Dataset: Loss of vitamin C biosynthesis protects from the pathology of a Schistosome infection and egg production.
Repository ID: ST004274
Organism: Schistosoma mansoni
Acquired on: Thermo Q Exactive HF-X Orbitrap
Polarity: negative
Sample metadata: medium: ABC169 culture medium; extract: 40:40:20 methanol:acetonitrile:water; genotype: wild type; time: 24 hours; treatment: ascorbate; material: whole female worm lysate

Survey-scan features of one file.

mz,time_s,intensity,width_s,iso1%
265.148,69,5.8e7,10,14
297.244,69,2.5e7,9,21
135.945,69,1.6e7,12,-
295.159,69,1.5e7,10,17
195.139,69,1.5e7,9,14
94.981,69,1.2e7,12,-
225.186,69,1.1e7,9,-
381.232,69,9.6e6,8,21
165.019,69,9.0e6,11,-
137.940,69,8.0e6,5,-
307.159,69,6.1e6,9,-
323.296,69,5.9e6,10,23
385.179,69,5.4e6,6,-
229.181,69,5.4e6,12,-
236.096,69,5.0e6,8,-
425.258,69,4.8e6,9,-
332.174,69,4.6e6,12,51
383.211,69,4.3e6,10,-
309.153,69,4.3e6,7,-
367.358,69,4.2e6,11,-
256.228,69,4.1e6,12,-
355.168,69,4.1e6,6,-
223.134,69,4.0e6,10,-
323.190,69,3.2e6,8,-
240.059,69,3.1e6,10,-
227.202,70,1.4e8,10,14
269.212,70,4.2e7,9,17
307.195,70,3.8e7,10,14
255.307,70,3.0e7,10,21
255.155,70,2.4e7,9,23
255.241,70,2.3e7,9,-
221.155,70,2.2e7,14,16
255.227,70,1.8e7,9,18
236.105,70,1.6e7,7,-
337.206,70,1.5e7,9,21
351.221,70,1.4e7,10,24
447.134,70,8.6e6,7,-
395.247,70,6.8e6,9,-
283.351,70,6.7e6,8,-
321.211,70,6.5e6,7,-
465.304,70,5.5e6,10,33
183.013,70,5.0e6,6,-
255.209,70,4.9e6,7,-
277.145,70,4.3e6,9,-
295.228,70,4.0e6,9,-
323.169,70,3.9e6,12,-
225.409,70,3.7e6,15,-
439.273,70,3.2e6,6,-
341.270,70,3.1e6,8,-
213.186,71,3.9e7,9,17
293.176,71,3.4e7,8,30
297.148,71,2.5e7,7,8
299.259,71,1.9e7,9,20
255.197,71,1.1e7,9,20
233.155,71,1.0e7,8,-
269.139,71,9.4e6,7,-
294.179,71,8.0e6,6,-
319.228,71,4.2e6,9,-
353.201,71,4.1e6,7,-
417.210,71,4.0e6,9,-
325.166,71,3.5e6,11,-
435.957,71,3.4e6,9,-
199.170,72,1.7e8,7,11
197.155,72,4.5e7,8,12
165.041,72,2.2e7,9,-
209.155,72,1.8e7,7,-
206.163,72,1.8e7,15,-
255.160,72,1.2e7,10,-
249.150,72,8.1e6,11,-
211.170,72,7.2e6,9,-
283.192,72,6.2e6,8,-
220.147,72,6.0e6,8,-
286.130,72,5.2e6,7,-
185.155,73,5.1e7,7,11
271.228,73,4.0e7,8,19
183.139,73,1.4e7,8,13
885.550,73,1.3e7,9,60
225.150,73,9.0e6,10,-
207.139,73,7.7e6,11,16
241.181,73,7.4e6,9,-
313.239,73,5.2e6,11,-
225.062,73,4.2e6,9,-
315.254,73,4.0e6,14,-
810.529,73,3.7e6,9,55
269.176,73,3.4e6,7,-
227.165,74,8.8e6,8,-
155.071,74,7.0e6,7,-
215.165,74,6.8e6,10,-
283.256,74,6.0e6,14,32
257.212,74,5.9e6,11,-
248.093,74,5.1e6,6,-
857.519,74,3.7e6,9,37
835.533,74,3.4e6,6,-
836.545,74,3.4e6,9,56
149.010,74,3.1e6,8,-
171.139,76,1.1e8,5,9
253.145,76,1.1e8,7,15
209.155,76,9.7e7,6,12
292.083,76,5.0e7,6,15
169.123,76,1.4e7,7,-
